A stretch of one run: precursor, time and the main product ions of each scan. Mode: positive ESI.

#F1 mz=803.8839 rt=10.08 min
peak_list = [(101.0971, 3), (263.1767, 3), (343.1892, 4), (389.2471, 4), (427.9530, 4), (740.8385, 3), (749.4999, 3), (754.8464, 6), (755.2048, 7), (755.5205, 6), (784.1926, 7), (784.8648, 9), (785.1969, 4), (799.5445, 15), (799.8690, 18), (800.0543, 5), (800.2155, 9), (800.5502, 6), (800.6172, 4), (801.9030, 5), (802.2307, 4), (803.8794, 100)]

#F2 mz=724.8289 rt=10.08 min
peak_list = [(663.4525, 7), (664.4514, 4), (685.4357, 100), (686.4387, 51), (687.4461, 9), (706.1473, 9), (706.4876, 7), (720.8257, 21), (721.1582, 96), (721.4923, 97), (721.8287, 37), (722.1604, 17), (722.2260, 4), (722.5040, 8), (724.8234, 31)]

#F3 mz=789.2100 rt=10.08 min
peak_list = [(124.0869, 42), (125.0796, 16), (491.3140, 7), (495.2754, 8), (496.3279, 6), (664.4529, 8), (706.4917, 11), (706.8098, 10), (740.1587, 8), (740.5077, 9), (740.8477, 11), (769.5338, 8), (769.8370, 11), (770.2013, 9), (784.8799, 10), (785.2030, 74), (785.5306, 29), (785.8610, 16), (786.8634, 11), (787.1920, 8), (787.5425, 6), (789.2062, 100)]

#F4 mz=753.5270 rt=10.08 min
peak_list = [(157.1213, 10), (437.2888, 10), (447.2964, 11), (505.3304, 9), (561.3512, 11), (563.3763, 13), (577.8863, 9), (603.3984, 10), (656.4291, 9), (679.4526, 10), (685.4442, 11), (719.4928, 15), (737.5187, 16), (749.4968, 12), (749.8356, 23), (750.1732, 100), (750.5100, 41), (750.8383, 16), (751.1821, 11), (751.5116, 20), (751.8436, 13), (753.5342, 43)]

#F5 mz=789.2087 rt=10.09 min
peak_list = [(124.0853, 34), (125.0813, 19), (186.1224, 5), (325.2159, 6), (475.3033, 7), (679.4683, 7), (735.5002, 6), (735.8319, 7), (737.4908, 6), (740.1829, 5), (740.5013, 6), (769.8751, 8), (772.5051, 6), (784.8650, 15), (785.2007, 61), (785.5346, 47), (785.8515, 6), (786.1630, 5), (786.5475, 7), (787.0264, 8), (787.5397, 10), (789.2046, 100)]

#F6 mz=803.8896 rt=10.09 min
peak_list = [(139.0967, 4), (439.2780, 5), (526.3467, 4), (558.3403, 3), (706.8248, 4), (724.4642, 4), (740.5016, 4), (749.4982, 5), (749.8550, 7), (755.1859, 4), (784.2031, 6), (784.5242, 6), (785.8716, 4), (799.5470, 8), (799.8739, 19), (800.2156, 7), (800.5500, 13), (801.5313, 6), (801.8970, 9), (802.2291, 6), (802.2939, 5), (803.8812, 100)]

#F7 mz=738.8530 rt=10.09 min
peak_list = [(81.0303, 10), (117.0875, 9), (157.1041, 13), (339.8975, 9), (416.1069, 8), (525.3482, 9), (576.3835, 11), (677.4463, 9), (679.4603, 9), (679.4818, 12), (706.8334, 9), (720.8263, 11), (721.1675, 9), (721.8273, 14), (735.5004, 100), (735.8401, 81), (736.0107, 8), (736.1736, 45), (736.5080, 25), (736.8459, 18), (737.0022, 10), (738.8517, 34)]

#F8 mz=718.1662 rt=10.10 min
peak_list = [(117.0899, 20), (247.8255, 14), (267.1797, 38), (305.8731, 22), (371.2410, 14), (387.2327, 15), (389.2519, 15), (409.2712, 17), (447.2932, 25), (467.3117, 25), (496.3225, 25), (551.3366, 15), (663.4593, 28), (714.1646, 14), (714.4675, 21), (714.7089, 15), (714.9838, 23), (715.4728, 100), (715.8155, 100), (715.8697, 19), (716.1528, 34), (716.4770, 45)]

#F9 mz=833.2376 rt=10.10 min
peak_list = [(173.0777, 57), (174.0841, 5), (215.1488, 5), (417.9453, 4), (446.2956, 3), (597.4131, 3), (606.3973, 6), (685.4394, 3), (706.4940, 6), (740.8358, 4), (755.8394, 6), (769.5225, 5), (774.1984, 8), (774.8317, 5), (810.5732, 5), (829.0916, 4), (829.2269, 5), (830.4630, 3), (830.8808, 3), (831.2261, 5), (831.5555, 6), (833.2316, 100)]

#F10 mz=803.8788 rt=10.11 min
peak_list = [(108.0855, 2), (206.1322, 2), (267.8440, 2), (281.8461, 2), (339.8932, 2), (706.1520, 2), (706.4814, 3), (726.1653, 3), (750.4994, 2), (755.1862, 4), (784.5229, 3), (784.8555, 4), (799.5391, 4), (799.8699, 7), (800.2115, 3), (800.5587, 3), (800.8824, 3), (801.5702, 5), (801.6348, 2), (801.8885, 3), (802.2210, 9), (803.8778, 100)]

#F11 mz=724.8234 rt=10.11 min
peak_list = [(495.2745, 5), (607.3887, 4), (663.4544, 9), (664.4706, 5), (685.4340, 100), (686.4406, 50), (687.4446, 7), (706.4820, 6), (706.8237, 4), (720.8234, 23), (721.1567, 78), (721.4941, 80), (721.8281, 32), (722.1615, 14), (722.4830, 6), (724.8246, 30)]

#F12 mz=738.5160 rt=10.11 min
peak_list = [(108.0858, 7), (115.0759, 9), (175.1335, 20), (237.1648, 8), (273.1817, 9), (281.8499, 7), (363.9138, 9), (467.3049, 9), (663.4396, 8), (679.4611, 16), (721.1539, 8), (735.1637, 12), (735.4915, 46), (735.6367, 9), (735.8313, 100), (736.1636, 50), (736.5007, 46), (736.8409, 10), (738.5146, 25)]

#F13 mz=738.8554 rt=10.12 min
peak_list = [(99.0797, 17), (108.0869, 15), (161.1205, 16), (175.1275, 14), (214.1435, 12), (438.2924, 12), (467.3073, 16), (563.3758, 20), (621.4591, 13), (661.4561, 13), (706.8387, 13), (720.8288, 27), (721.4985, 14), (735.1637, 14), (735.5040, 67), (735.8358, 100), (736.1705, 67), (736.5015, 48), (736.7345, 17), (736.8435, 23), (737.2302, 14), (738.8524, 47)]

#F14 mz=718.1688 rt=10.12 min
peak_list = [(115.0762, 15), (117.0909, 26), (248.1626, 16), (267.1765, 26), (302.2051, 16), (325.2175, 16), (380.2470, 26), (389.2460, 18), (409.2801, 18), (438.2796, 26), (466.3016, 26), (467.3115, 16), (525.8519, 37), (551.3324, 41), (607.3854, 16), (679.4722, 16), (715.4815, 100), (715.8132, 93), (715.9007, 15), (716.1498, 83), (716.4835, 86), (718.1586, 16)]

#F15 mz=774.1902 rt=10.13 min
peak_list = [(175.1320, 4), (381.7279, 5), (621.4261, 5), (720.8347, 8), (721.1495, 8), (721.4987, 14), (754.8497, 10), (755.1744, 9), (755.5173, 8), (769.8630, 38), (770.1206, 10), (770.1878, 100), (770.5282, 58), (770.6586, 5), (770.8604, 35), (771.0790, 9), (771.1984, 11), (771.5580, 6), (771.8407, 5), (772.0512, 4), (772.5258, 5), (774.1904, 86)]

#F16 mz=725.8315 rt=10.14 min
peak_list = [(117.0891, 3), (175.1335, 3), (447.2926, 2), (663.4495, 3), (664.4531, 3), (685.4361, 52), (686.4404, 27), (687.4442, 5), (706.1528, 6), (706.4807, 4), (706.8344, 3), (721.8201, 6), (721.9719, 2), (722.1595, 8), (722.4921, 9), (723.4948, 3), (723.8417, 4), (724.0029, 3), (724.1780, 5), (725.8279, 100)]

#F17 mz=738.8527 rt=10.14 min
peak_list = [(177.1256, 9), (272.1514, 13), (273.1888, 13), (286.8542, 10), (363.9106, 13), (373.2342, 9), (409.2707, 11), (621.4192, 11), (634.4276, 12), (635.4705, 9), (679.4587, 13), (735.1671, 13), (735.4948, 39), (735.8333, 100), (736.1661, 39), (736.4930, 49), (736.8348, 23), (736.9792, 14), (738.8529, 29)]

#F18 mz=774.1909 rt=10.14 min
peak_list = [(173.0746, 5), (302.7117, 6), (447.2789, 6), (518.3260, 7), (720.8234, 5), (721.4902, 7), (725.1672, 5), (725.4860, 5), (754.8434, 12), (755.1827, 6), (755.5250, 6), (769.5238, 7), (769.8570, 39), (770.1874, 100), (770.5288, 74), (770.8641, 35), (771.0775, 7), (771.1857, 24), (771.5361, 9), (772.5061, 8), (772.5462, 8), (774.1890, 67)]

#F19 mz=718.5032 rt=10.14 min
peak_list = [(81.0310, 22), (117.0901, 21), (175.1353, 15), (305.8750, 16), (306.2058, 17), (351.2266, 17), (380.7448, 17), (389.2580, 20), (438.2906, 25), (438.7933, 19), (496.3271, 21), (524.8448, 20), (553.3867, 15), (554.3719, 19), (554.8748, 20), (611.4153, 17), (663.4415, 18), (715.4819, 60), (715.8176, 100), (716.1469, 75), (716.4781, 41), (716.8111, 38)]

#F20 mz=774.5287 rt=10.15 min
peak_list = [(117.0917, 7), (175.1351, 7), (233.1749, 7), (343.2100, 6), (706.1539, 5), (720.8214, 5), (721.1570, 8), (721.4973, 10), (725.5005, 6), (737.5042, 6), (754.8558, 7), (755.1989, 6), (755.8226, 6), (767.5396, 7), (770.1893, 13), (770.5283, 48), (770.8554, 42), (771.1987, 9), (771.5148, 10), (771.5568, 8), (772.9115, 7), (774.5334, 100)]

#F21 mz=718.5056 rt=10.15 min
peak_list = [(117.0892, 30), (267.1770, 21), (389.2455, 35), (409.2657, 40), (437.2783, 24), (438.2960, 21), (438.7956, 20), (467.3101, 24), (496.3269, 20), (496.8370, 24), (505.3422, 34), (525.3519, 22), (553.3574, 20), (563.3733, 30), (679.4594, 28), (714.7286, 21), (715.4786, 65), (715.8132, 86), (716.1509, 100), (716.4893, 32), (716.9557, 20), (718.4969, 37)]

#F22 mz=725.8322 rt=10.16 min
peak_list = [(117.0905, 2), (175.1328, 1), (233.1723, 1), (273.1819, 2), (545.3604, 1), (621.4129, 2), (679.4445, 2), (685.4367, 18), (686.4410, 8), (687.4406, 2), (706.1495, 3), (706.4933, 4), (706.8230, 2), (719.4975, 1), (721.8229, 3), (722.1552, 4), (722.4913, 3), (723.5051, 2), (723.8416, 3), (723.9960, 2), (724.1712, 3), (725.8297, 100)]

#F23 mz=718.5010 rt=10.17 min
peak_list = [(99.0799, 14), (157.1003, 13), (215.1562, 11), (244.1644, 11), (305.8731, 14), (351.2332, 17), (409.2652, 12), (438.2931, 22), (467.3116, 32), (496.3315, 14), (496.3543, 12), (496.8306, 16), (505.3235, 11), (604.4172, 15), (679.4550, 21), (714.7304, 12), (714.9702, 11), (715.4824, 100), (715.8109, 42), (716.1399, 39), (716.4954, 13), (716.8436, 15)]

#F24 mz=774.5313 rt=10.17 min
peak_list = [(99.0804, 4), (133.0879, 5), (540.8613, 4), (554.8817, 4), (609.3953, 4), (721.1706, 4), (721.4943, 3), (740.1559, 6), (754.8503, 13), (755.2000, 7), (755.5166, 7), (755.8448, 4), (770.1952, 9), (770.5278, 31), (770.6000, 4), (770.8625, 13), (771.2010, 13), (771.5040, 5), (771.5497, 6), (771.8421, 4), (772.8846, 11), (774.5291, 100)]

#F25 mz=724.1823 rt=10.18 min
peak_list = [(99.0817, 7), (267.1704, 5), (371.2384, 5), (380.2456, 9), (503.3031, 6), (563.3795, 11), (621.4174, 8), (679.4631, 8), (685.4359, 31), (686.4366, 12), (706.1549, 5), (706.4859, 8), (720.4917, 6), (720.8245, 78), (720.9838, 5), (721.1614, 100), (721.4932, 69), (721.8303, 32), (721.9797, 9), (722.1671, 27), (722.2173, 10), (724.1830, 14)]

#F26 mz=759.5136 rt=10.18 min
peak_list = [(101.0705, 4), (215.1381, 5), (503.3181, 6), (706.1440, 23), (706.4816, 8), (706.8225, 12), (707.1538, 6), (735.1430, 6), (740.1633, 10), (740.5057, 15), (740.8455, 12), (741.5117, 4), (754.9987, 5), (755.1819, 16), (755.5129, 99), (755.6071, 5), (755.8494, 100), (756.0316, 7), (756.1837, 61), (756.5139, 13), (756.8461, 5), (759.5122, 64)]

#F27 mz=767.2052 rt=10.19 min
peak_list = [(101.0696, 53), (157.1214, 29), (159.1377, 25), (273.1880, 29), (330.8786, 38), (351.2197, 25), (437.7784, 27), (438.2904, 28), (525.3531, 28), (563.3818, 38), (677.4371, 28), (707.1617, 29), (724.4982, 29), (725.7830, 26), (740.5116, 58), (741.1731, 40), (752.1677, 31), (763.8448, 27), (764.1794, 91), (764.5162, 61), (764.8538, 100), (765.5212, 90)]

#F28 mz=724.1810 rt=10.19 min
peak_list = [(117.0908, 8), (157.1199, 10), (215.1513, 5), (273.1871, 5), (325.2169, 7), (409.2644, 6), (496.8330, 6), (663.4547, 6), (679.4651, 5), (685.4386, 33), (686.4429, 7), (687.4457, 5), (706.1503, 8), (720.8220, 89), (721.1568, 100), (721.3629, 6), (721.4924, 73), (721.8304, 36), (722.0098, 6), (722.1683, 12), (722.4948, 10), (724.1854, 19)]

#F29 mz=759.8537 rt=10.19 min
peak_list = [(267.1750, 14), (533.3278, 16), (706.1445, 48), (706.4803, 56), (706.8301, 58), (724.8292, 13), (740.1714, 26), (740.4996, 21), (741.1733, 18), (755.5069, 29), (755.8525, 100), (756.0442, 43), (756.1849, 97), (756.5157, 31), (756.6014, 22), (756.8510, 19), (757.0301, 21), (757.5140, 15), (757.6047, 17), (758.0270, 15), (758.1907, 14), (759.8535, 89)]

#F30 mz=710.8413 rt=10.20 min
peak_list = [(81.0319, 5), (108.0875, 5), (166.1317, 4), (175.1347, 6), (233.1804, 8), (273.1913, 7), (285.1634, 4), (301.1930, 5), (302.2049, 6), (621.4201, 5), (679.4666, 7), (680.9739, 4), (686.7872, 5), (706.1416, 7), (706.4202, 5), (706.4730, 12), (706.8224, 55), (707.0025, 5), (707.1501, 100), (707.4855, 78), (707.8121, 20), (708.1614, 5)]

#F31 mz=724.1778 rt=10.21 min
peak_list = [(108.0851, 8), (115.0744, 9), (186.1242, 8), (267.1793, 9), (447.2940, 8), (496.3384, 10), (505.3293, 8), (563.3870, 8), (621.4202, 10), (663.4618, 10), (685.4365, 25), (686.4255, 10), (706.1470, 8), (720.4539, 9), (720.8228, 75), (721.1597, 100), (721.4886, 50), (721.7216, 7), (721.8235, 46), (722.1710, 7), (722.4836, 13), (724.1788, 12)]

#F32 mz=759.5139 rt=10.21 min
peak_list = [(87.0455, 5), (176.7942, 6), (505.3272, 5), (679.4612, 6), (706.1543, 21), (706.4792, 10), (725.4921, 5), (740.1700, 14), (740.5126, 10), (740.8398, 14), (740.8997, 7), (741.1769, 12), (741.5109, 5), (751.1517, 6), (755.1818, 22), (755.5157, 100), (755.8456, 68), (756.0391, 27), (756.1866, 45), (756.3547, 6), (756.5118, 25), (759.5161, 78)]

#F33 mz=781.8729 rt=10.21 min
peak_list = [(291.8535, 17), (306.2036, 21), (342.2249, 18), (351.2161, 17), (387.2353, 20), (518.8414, 15), (725.4939, 100), (725.8286, 96), (726.1666, 67), (726.5004, 39), (726.8229, 17), (741.1685, 16), (755.1769, 34), (759.5359, 19), (759.8685, 21), (760.1851, 16), (778.5465, 16), (778.8622, 41), (779.1820, 27), (779.5206, 21), (779.8494, 34), (780.1882, 27)]

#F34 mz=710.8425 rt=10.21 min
peak_list = [(99.0811, 6), (117.0939, 6), (137.1046, 10), (186.1260, 8), (197.1130, 7), (233.1776, 8), (262.8405, 7), (359.2788, 6), (427.3010, 8), (448.3068, 8), (505.3418, 8), (563.3713, 7), (667.2048, 8), (692.7063, 6), (706.4690, 10), (706.8204, 68), (707.1520, 100), (707.4872, 39), (707.7223, 7), (707.8188, 27), (708.1691, 11), (708.4772, 8)]

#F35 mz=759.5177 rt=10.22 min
peak_list = [(117.0889, 7), (157.1232, 7), (253.1587, 7), (706.1469, 15), (706.4834, 16), (706.8130, 18), (740.1718, 13), (740.5027, 24), (740.8439, 13), (755.1943, 13), (755.5117, 98), (755.5977, 7), (755.8487, 82), (756.0649, 7), (756.1827, 46), (756.5244, 17), (756.5998, 7), (756.8380, 9), (757.5281, 7), (757.6073, 9), (757.8560, 8), (759.5172, 100)]

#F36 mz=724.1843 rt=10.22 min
peak_list = [(115.0731, 8), (175.1340, 8), (379.2289, 8), (387.2390, 9), (447.2886, 11), (467.3016, 9), (496.3218, 10), (505.3349, 8), (554.8765, 12), (621.4131, 11), (622.4198, 9), (679.4703, 8), (685.4362, 46), (686.4383, 9), (706.4866, 9), (718.1746, 9), (720.8218, 76), (721.1558, 100), (721.4949, 51), (721.8300, 59), (722.4960, 12), (724.1755, 22)]

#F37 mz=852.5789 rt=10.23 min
peak_list = [(325.3323, 11), (680.4882, 8), (755.4784, 7), (774.5191, 8), (788.8846, 9), (789.2018, 11), (789.5632, 7), (798.1951, 9), (798.5375, 7), (798.8816, 15), (803.5504, 13), (809.3016, 7), (833.2264, 12), (848.2352, 15), (848.5633, 16), (848.8860, 8), (849.2541, 12), (849.5774, 17), (849.8952, 16), (850.0958, 10), (850.9348, 12), (852.5748, 100)]

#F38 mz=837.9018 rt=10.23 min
peak_list = [(117.0890, 17), (173.0789, 25), (435.1754, 10), (467.8119, 12), (622.9111, 11), (725.8334, 22), (725.8918, 12), (784.5117, 13), (784.8774, 12), (818.2172, 23), (818.5427, 15), (831.8871, 11), (833.2289, 12), (833.5693, 20), (833.8986, 52), (834.5787, 11), (834.8014, 12), (835.0848, 15), (835.7421, 13), (835.9130, 17), (836.2412, 17), (837.9022, 100)]

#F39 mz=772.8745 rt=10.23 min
peak_list = [(213.1093, 5), (233.1812, 5), (305.8710, 5), (312.2159, 5), (725.5112, 5), (725.8226, 5), (726.1707, 6), (726.4844, 6), (754.8524, 9), (755.1799, 5), (763.9803, 5), (768.8683, 7), (769.1841, 15), (769.5235, 100), (769.8577, 84), (770.0754, 5), (770.1886, 71), (770.5251, 41), (770.8612, 27), (771.0443, 5), (771.1880, 9), (772.8717, 7)]

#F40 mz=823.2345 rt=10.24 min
peak_list = [(208.1397, 13), (351.2283, 11), (476.3380, 9), (725.4838, 16), (726.1713, 10), (737.4933, 10), (759.5112, 11), (769.5237, 15), (769.8480, 11), (798.2125, 11), (803.5046, 10), (803.5587, 9), (803.8746, 9), (818.8888, 60), (819.2260, 100), (819.5650, 58), (819.8829, 30), (820.2392, 11), (820.5811, 12), (821.0756, 9), (821.5723, 26), (823.2321, 60)]

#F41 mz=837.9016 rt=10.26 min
peak_list = [(157.1048, 7), (174.0662, 8), (177.0006, 8), (233.1770, 8), (257.8332, 7), (395.2670, 8), (602.9019, 8), (725.2692, 7), (725.8220, 9), (740.5121, 10), (769.0618, 7), (784.5273, 8), (784.8832, 15), (789.2159, 11), (818.5588, 18), (833.5718, 22), (833.8983, 18), (834.0707, 13), (834.2500, 10), (835.2099, 8), (835.5632, 18), (837.9014, 100)]

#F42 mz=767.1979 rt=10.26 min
peak_list = [(101.0929, 27), (117.0935, 20), (175.1328, 27), (183.1006, 38), (215.1472, 19), (302.2116, 20), (313.1997, 24), (419.2628, 20), (547.3610, 27), (661.4492, 24), (690.4821, 22), (725.5084, 22), (740.4956, 34), (740.8353, 31), (763.1696, 30), (764.1776, 28), (764.5184, 100), (764.8474, 65), (765.0352, 22), (765.0748, 26), (765.1821, 32), (765.5182, 62)]

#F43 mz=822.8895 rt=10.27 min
peak_list = [(99.0810, 7), (101.0983, 6), (725.8221, 11), (726.1761, 8), (769.5020, 7), (770.1893, 7), (770.5123, 7), (774.5309, 7), (788.8732, 8), (803.5474, 10), (803.8851, 9), (818.5553, 54), (818.8880, 100), (819.0718, 6), (819.2227, 78), (819.5564, 32), (819.9056, 7), (820.0923, 10), (820.5707, 18), (821.0594, 7), (821.2419, 11), (822.8971, 59)]

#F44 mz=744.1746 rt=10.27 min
peak_list = [(725.4929, 5), (725.8354, 6), (740.1715, 42), (740.5076, 100), (740.8395, 99), (741.1752, 39), (741.5133, 18), (741.8433, 6), (744.1671, 10)]

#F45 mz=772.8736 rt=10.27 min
peak_list = [(447.2886, 9), (468.3238, 11), (487.3198, 11), (524.3516, 10), (607.3948, 8), (725.4945, 10), (725.8353, 14), (726.2217, 9), (734.5021, 8), (740.5106, 12), (768.8464, 23), (769.0206, 12), (769.1865, 34), (769.5260, 61), (769.8561, 100), (770.1257, 16), (770.1924, 78), (770.5319, 39), (770.8429, 14), (771.0521, 13), (771.1863, 14), (772.8821, 18)]

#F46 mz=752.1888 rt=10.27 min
peak_list = [(233.1771, 15), (243.1505, 14), (286.8565, 15), (305.1989, 14), (325.2205, 26), (438.2877, 22), (467.3044, 14), (594.1483, 15), (679.4530, 14), (714.4824, 16), (725.8466, 26), (726.0955, 14), (726.1671, 79), (726.5006, 17), (726.8347, 16), (748.8259, 16), (748.9852, 15), (749.0369, 19), (749.5104, 100), (749.8370, 97), (750.1831, 30), (750.5085, 38)]

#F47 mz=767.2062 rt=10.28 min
peak_list = [(87.0427, 37), (99.0802, 55), (467.3119, 33), (482.3136, 42), (496.3307, 26), (518.3372, 27), (547.8643, 26), (563.3614, 32), (677.4584, 28), (740.5063, 80), (740.8405, 81), (741.1854, 29), (744.4894, 31), (749.4909, 28), (763.5321, 40), (763.8658, 49), (764.0142, 27), (764.1771, 62), (764.5141, 84), (764.8569, 100), (765.1744, 53), (765.5005, 26)]

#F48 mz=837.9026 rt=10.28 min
peak_list = [(87.0449, 15), (225.1092, 11), (233.1825, 10), (438.2805, 9), (583.3901, 17), (725.4980, 13), (740.4843, 14), (749.8409, 9), (759.8515, 18), (774.2025, 11), (788.8759, 12), (833.5608, 23), (833.9084, 12), (834.0905, 16), (834.2375, 41), (834.6022, 15), (835.0909, 17), (835.5973, 11), (835.8906, 23), (836.0411, 11), (836.2490, 14), (837.9102, 100)]

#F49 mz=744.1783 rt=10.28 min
peak_list = [(725.4967, 6), (725.8304, 6), (740.1727, 31), (740.5062, 94), (740.8410, 100), (741.1744, 47), (741.5112, 15), (741.8462, 7), (744.1692, 13)]

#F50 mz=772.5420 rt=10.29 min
peak_list = [(87.0462, 10), (117.0885, 9), (137.1080, 12), (342.7442, 8), (359.2453, 8), (419.2741, 9), (448.3239, 11), (546.8428, 9), (598.3981, 8), (649.7873, 8), (725.4940, 15), (737.5013, 15), (740.5049, 8), (768.8580, 19), (768.9980, 13), (769.0706, 11), (769.1907, 41), (769.2570, 20), (769.5214, 100), (769.8528, 65), (770.1796, 27), (770.5229, 42)]

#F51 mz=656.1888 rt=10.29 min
peak_list = [(116.0789, 8), (117.0996, 8), (173.0129, 7), (217.0773, 11), (253.1479, 7), (403.2863, 7), (403.3155, 8), (459.3717, 7), (519.3211, 7), (533.3564, 9), (547.3515, 9), (560.8649, 9), (583.8984, 7), (608.9410, 7), (652.4400, 21), (652.9679, 11), (653.4443, 9), (653.5397, 8), (653.6888, 10), (653.9589, 15), (654.4681, 9), (656.1875, 100)]

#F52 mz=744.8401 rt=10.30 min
peak_list = [(117.0883, 5), (339.8971, 6), (467.8133, 5), (490.3001, 5), (621.4036, 4), (670.9131, 5), (724.4835, 5), (725.4046, 5), (725.4959, 20), (725.8306, 26), (726.1565, 16), (740.1599, 4), (740.4919, 16), (740.8431, 73), (741.1746, 100), (741.5079, 56), (741.6150, 6), (741.8417, 9), (742.1830, 8), (742.5194, 5), (743.2349, 10), (744.8403, 50)]

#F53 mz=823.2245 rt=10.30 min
peak_list = [(324.2128, 5), (367.2114, 5), (657.4676, 5), (734.4548, 5), (769.8663, 10), (774.5283, 6), (799.8747, 5), (803.5370, 6), (803.8718, 12), (803.9297, 7), (804.2158, 13), (818.5536, 5), (818.8796, 23), (819.2192, 30), (819.3801, 6), (819.5762, 14), (819.8922, 11), (820.1074, 5), (820.2499, 6), (821.0801, 5), (821.5756, 14), (823.2302, 100)]

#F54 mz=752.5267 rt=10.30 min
peak_list = [(87.0459, 18), (99.0782, 21), (108.0880, 20), (157.1225, 24), (158.1263, 20), (233.1758, 21), (243.1584, 29), (331.2319, 19), (438.2919, 19), (547.8598, 18), (583.4147, 19), (725.8217, 27), (726.1716, 82), (726.5081, 19), (737.5070, 20), (749.0351, 31), (749.5026, 50), (749.8386, 100), (750.1654, 54), (750.5093, 76), (750.8267, 41), (752.5349, 28)]

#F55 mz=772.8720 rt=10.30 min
peak_list = [(304.2206, 9), (363.9119, 13), (431.2882, 12), (691.8119, 10), (725.4827, 9), (725.8284, 29), (740.1488, 9), (740.4932, 14), (754.8403, 10), (767.5281, 11), (768.2200, 10), (768.8538, 24), (769.0562, 17), (769.1785, 28), (769.3135, 12), (769.5223, 70), (769.8531, 89), (769.9365, 14), (770.1876, 100), (770.4486, 15), (770.5438, 29), (772.8724, 41)]

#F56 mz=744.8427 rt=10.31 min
peak_list = [(115.0770, 9), (117.0915, 4), (233.1726, 4), (561.3588, 5), (725.1578, 7), (725.4937, 13), (725.8303, 15), (726.1671, 12), (726.5032, 6), (735.5002, 4), (740.0474, 4), (740.5090, 11), (740.7416, 5), (740.8401, 73), (741.1753, 100), (741.5143, 46), (741.8433, 13), (742.1829, 6), (742.4855, 6), (743.1611, 10), (744.8403, 68)]

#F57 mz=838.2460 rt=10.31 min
peak_list = [(157.1286, 7), (173.0792, 14), (223.8098, 6), (235.1747, 7), (295.2133, 6), (725.5003, 14), (726.1559, 9), (742.2343, 8), (756.5258, 7), (779.5641, 7), (779.7691, 7), (788.8693, 8), (789.8646, 6), (833.8994, 12), (834.2294, 11), (834.5928, 11), (835.6088, 8), (835.8922, 12), (836.0941, 10), (836.2432, 12), (836.5765, 18), (838.2394, 100)]

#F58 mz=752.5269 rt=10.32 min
peak_list = [(117.0902, 51), (175.1329, 46), (267.1876, 26), (361.2396, 33), (371.2329, 25), (380.2411, 26), (409.2673, 32), (467.3118, 55), (605.4077, 28), (679.4575, 26), (692.4726, 38), (725.5106, 26), (725.8384, 36), (726.1635, 65), (726.5049, 36), (728.1575, 28), (737.4697, 31), (749.5070, 68), (749.5962, 31), (749.8370, 100), (750.1843, 31), (750.5113, 35)]

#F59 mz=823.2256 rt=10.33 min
peak_list = [(99.0788, 6), (282.1814, 4), (446.2632, 4), (492.3296, 4), (519.3322, 4), (565.3639, 4), (583.4114, 5), (725.8381, 6), (726.1771, 7), (744.8438, 6), (774.5269, 8), (803.5352, 6), (803.8670, 4), (807.2470, 5), (818.5294, 5), (818.8893, 14), (819.2175, 39), (819.4760, 6), (819.5660, 17), (820.5682, 7), (821.5724, 12), (823.2237, 100)]

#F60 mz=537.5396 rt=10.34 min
peak_list = [(83.0879, 5), (142.0289, 4), (181.0845, 4), (274.7971, 4), (281.2954, 8), (282.2799, 100), (283.2828, 30), (284.2809, 4), (299.3064, 16), (300.3076, 7), (470.3281, 5), (491.0168, 4), (537.5330, 43)]

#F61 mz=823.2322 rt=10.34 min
peak_list = [(138.1129, 5), (175.1315, 5), (365.7443, 6), (415.9666, 6), (424.2726, 7), (642.9395, 5), (652.7844, 5), (725.8420, 11), (740.5042, 5), (774.1970, 7), (798.2056, 6), (803.5547, 5), (803.8908, 9), (818.5570, 5), (818.8951, 12), (819.2209, 25), (819.5612, 26), (820.0801, 5), (821.0729, 5), (821.2298, 8), (821.5645, 11), (823.2309, 100)]

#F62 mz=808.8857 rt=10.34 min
peak_list = [(412.9818, 20), (663.4332, 26), (726.1620, 19), (744.7105, 17), (750.2047, 18), (759.8690, 20), (760.1951, 19), (788.8512, 40), (789.2023, 20), (789.5460, 25), (804.5668, 33), (804.8881, 60), (805.2134, 92), (805.5577, 29), (805.6463, 18), (805.8727, 20), (806.0637, 48), (806.2339, 23), (806.5770, 35), (807.0795, 49), (807.2396, 20), (808.8859, 100)]

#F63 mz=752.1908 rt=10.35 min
peak_list = [(233.1748, 17), (301.2025, 16), (345.2259, 21), (389.2454, 17), (431.2769, 30), (438.2898, 16), (438.7795, 24), (457.9095, 19), (467.3124, 23), (634.4282, 17), (725.4968, 21), (725.8444, 49), (726.1625, 100), (726.5002, 45), (726.8335, 23), (737.4970, 26), (748.5380, 27), (749.0205, 23), (749.4998, 58), (749.8446, 56), (750.1705, 44), (750.5112, 67)]
